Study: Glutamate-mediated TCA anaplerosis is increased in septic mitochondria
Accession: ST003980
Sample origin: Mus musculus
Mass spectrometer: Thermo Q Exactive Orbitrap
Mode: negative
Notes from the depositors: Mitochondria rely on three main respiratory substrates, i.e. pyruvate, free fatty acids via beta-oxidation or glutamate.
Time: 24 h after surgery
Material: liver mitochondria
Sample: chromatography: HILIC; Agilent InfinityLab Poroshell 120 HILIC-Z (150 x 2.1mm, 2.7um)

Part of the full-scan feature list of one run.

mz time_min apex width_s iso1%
311.296 33.06 1.3e6 16 21
336.328 33.07 2.7e5 9 22
396.349 33.08 2.1e5 12 -
303.223 33.11 8.4e5 9 -
493.282 33.11 2.1e5 5 -
309.223 33.12 8.1e5 7 28
415.250 33.12 5.1e5 6 -
631.474 33.12 2.3e5 6 54
868.604 33.12 2.3e5 198 -
705.509 33.13 2.9e6 5 48
437.248 33.13 1.7e6 7 28
635.508 33.13 1.3e6 8 43
870.561 33.13 4.1e5 7 59
860.534 33.13 3.2e5 24 -
413.376 33.13 2.6e5 8 -
751.599 33.13 2.3e5 5 -
447.276 33.13 2.3e5 6 -
341.207 33.13 2.2e5 5 -
385.237 33.14 3.6e6 8 22
822.562 33.14 2.3e6 9 50
883.529 33.14 1.3e6 35 -
749.593 33.14 1.3e6 9 -
649.524 33.14 9.6e5 9 44
862.549 33.14 6.9e5 41 -
75.810 33.14 4.3e5 7 -
304.228 33.14 4.2e5 7 -
629.456 33.15 7.8e5 6 48
707.547 33.15 5.8e5 9 -
259.244 33.15 4.8e5 8 24
838.557 33.15 2.5e5 24 -
440.248 33.15 2.1e5 8 -
681.510 33.16 1.9e6 10 51
339.210 33.16 4.7e5 6 -
301.218 33.16 3.9e5 8 -
413.248 33.17 1.1e6 7 31
750.596 33.17 7.4e5 9 -
285.223 33.17 6.4e5 7 -
481.332 33.17 4.7e5 21 -
724.517 33.17 2.6e5 48 -
788.542 33.17 2.3e5 45 -
303.243 33.18 1.5e6 9 22
708.550 33.18 3.0e5 8 -
259.236 33.18 2.5e5 3 -
467.241 33.18 2.3e5 8 -
73.059 33.19 4.6e5 5 -
367.245 33.19 2.8e5 21 -
73.059 33.19 2.3e5 5 -
357.205 33.19 2.1e5 7 -
747.517 33.20 2.5e6 37 43
399.276 33.20 1.3e6 6 22
441.323 33.20 3.5e5 4 -
745.501 33.20 3.2e5 26 -
795.516 33.21 4.3e5 36 -
720.497 33.21 3.1e5 98 56
863.595 33.21 2.7e5 24 -
416.266 33.21 2.5e5 9 -
513.381 33.21 2.3e5 6 -
767.541 33.21 2.3e5 55 -
723.516 33.22 9.7e5 103 -
833.515 33.22 6.8e5 30 -
746.512 33.22 2.5e5 59 -
457.318 33.22 2.3e5 7 -
527.299 33.23 6.4e5 53 -
844.581 33.23 3.3e5 24 -
812.532 33.24 5.5e5 46 -
279.219 33.25 7.6e5 8 -
605.456 33.25 6.5e5 5 40
279.251 33.25 5.3e5 7 -
279.225 33.26 4.0e6 3 29
583.474 33.26 2.7e6 5 41
861.546 33.26 1.3e6 44 -
279.215 33.26 6.2e5 6 -
810.526 33.27 4.0e6 54 50
722.512 33.27 2.1e6 176 -
786.527 33.27 1.9e6 51 52
280.597 33.27 5.8e5 7 -
70.393 33.27 5.6e5 7 -
740.523 33.27 3.5e5 83 -
347.221 33.27 3.1e5 13 -
1039.802 33.27 2.9e5 9 -
70.392 33.27 2.7e5 7 -
70.504 33.27 2.1e5 6 -
863.553 33.27 2.1e5 25 -
798.563 33.28 3.8e6 10 50
502.295 33.28 2.7e6 30 29
611.508 33.28 2.4e6 11 -
526.295 33.28 2.1e6 51 -
884.533 33.28 8.0e5 34 -
771.516 33.28 5.9e5 25 45
764.522 33.28 5.1e5 54 -
1036.785 33.28 4.9e5 9 66
773.532 33.28 4.4e5 97 -
443.240 33.28 3.9e5 14 -
508.351 33.28 3.0e5 13 -
280.224 33.28 2.9e5 5 -
796.519 33.28 2.6e5 17 -
893.151 33.28 2.4e5 58 -
789.611 33.28 2.3e5 162 62
858.518 33.29 6.4e5 21 -
112.052 33.29 4.6e5 114 -
95.952 33.29 4.5e5 20 -
834.519 33.29 3.3e5 26 -
803.568 33.29 2.2e5 11 67
846.562 33.30 6.8e5 10 55
282.241 33.30 5.7e5 6 -
981.792 33.30 4.3e5 9 -
1038.800 33.30 4.1e5 10 -
581.456 33.31 2.9e6 9 37
725.593 33.31 2.6e6 11 55
625.524 33.31 1.9e6 10 38
365.343 33.31 1.6e6 42 -
115.921 33.31 1.3e6 21 -
612.512 33.31 1.2e6 10 18
683.547 33.31 9.7e5 11 -
315.210 33.31 5.8e5 7 -
100.934 33.31 3.3e5 20 -
99.926 33.31 2.8e5 19 -
483.329 33.31 2.7e5 9 -
364.211 33.31 2.5e5 12 -
87.045 33.32 4.3e6 59 -
279.244 33.32 1.9e6 7 31
277.878 33.32 4.7e5 10 -
280.600 33.32 4.3e5 7 -
112.972 33.32 3.1e5 17 -
295.229 33.32 2.9e5 7 -
280.229 33.33 1.0e6 9 -
824.578 33.33 9.4e5 34 -
862.593 33.33 5.1e5 52 -
982.795 33.33 3.0e5 10 -
438.360 33.33 2.6e5 10 -
774.535 33.33 2.5e5 40 -
117.019 33.33 2.3e5 21 -
279.246 33.34 7.5e5 7 -
279.217 33.34 6.4e5 7 -
684.550 33.34 4.8e5 10 -
130.944 33.34 3.3e5 32 -
691.398 33.34 2.7e5 6 28
731.066 33.34 2.3e5 75 -
655.422 33.34 8.7e5 8 55
738.507 33.35 2.4e5 92 -
333.205 33.35 2.2e5 14 -
727.600 33.36 2.9e5 9 -
857.514 33.37 1.1e6 26 -
825.582 33.37 4.4e5 37 -
694.482 33.37 2.4e5 60 -
210.150 33.38 1.5e6 45 -
677.620 33.38 9.4e5 6 40
766.538 33.38 4.2e5 48 -
669.599 33.38 2.2e5 32 -
671.268 33.39 5.0e5 9 35
458.406 33.39 4.7e5 16 -
433.358 33.39 3.6e5 9 -
915.525 33.40 1.6e6 5 61
366.347 33.42 4.6e5 38 -
698.286 33.43 7.5e5 7 33
526.460 33.43 4.1e5 11 37
77.260 33.43 3.1e5 8 -
711.306 33.43 2.4e5 8 -
213.079 33.44 2.1e6 462 -
457.402 33.44 1.4e6 18 -
214.071 33.44 9.4e5 406 -
355.297 33.45 2.4e6 8 22
761.580 33.48 1.8e6 190 -
628.363 33.48 8.4e5 51 40
403.308 33.48 5.9e5 33 -
681.510 33.48 3.3e5 6 55
445.355 33.49 1.5e6 32 27
443.387 33.49 4.9e5 11 25
346.287 33.49 4.7e5 5 -
415.250 33.49 2.9e5 8 27
309.223 33.50 5.2e5 8 22
437.248 33.50 4.6e5 6 26
461.292 33.51 4.0e6 8 32
299.271 33.52 2.3e5 14 -
596.575 33.53 7.5e5 19 38
346.287 33.53 4.8e5 7 -
662.253 33.56 2.9e5 19 29
792.574 33.56 2.7e5 169 -
267.234 33.57 5.2e6 3 -
605.367 33.57 1.1e6 35 -
554.348 33.57 1.1e6 35 -
451.428 33.57 2.7e5 36 -
437.292 33.59 1.8e6 8 26
554.492 33.59 5.1e5 31 -
604.363 33.60 3.3e6 36 -
555.351 33.60 2.9e5 39 -
339.234 33.60 2.4e5 8 -
507.382 33.63 2.3e5 35 -
668.595 33.64 5.6e5 33 -
346.287 33.64 4.3e5 2 -
349.237 33.64 2.3e5 12 -
406.309 33.65 1.0e6 41 -
455.423 33.65 3.7e5 9 36
298.276 33.65 3.4e5 8 24
405.224 33.65 2.4e5 8 36
583.354 33.66 3.0e5 38 -
358.297 33.66 2.8e5 8 30
762.583 33.69 8.1e5 186 -
389.247 33.69 4.7e5 9 23
405.305 33.71 4.8e6 41 -
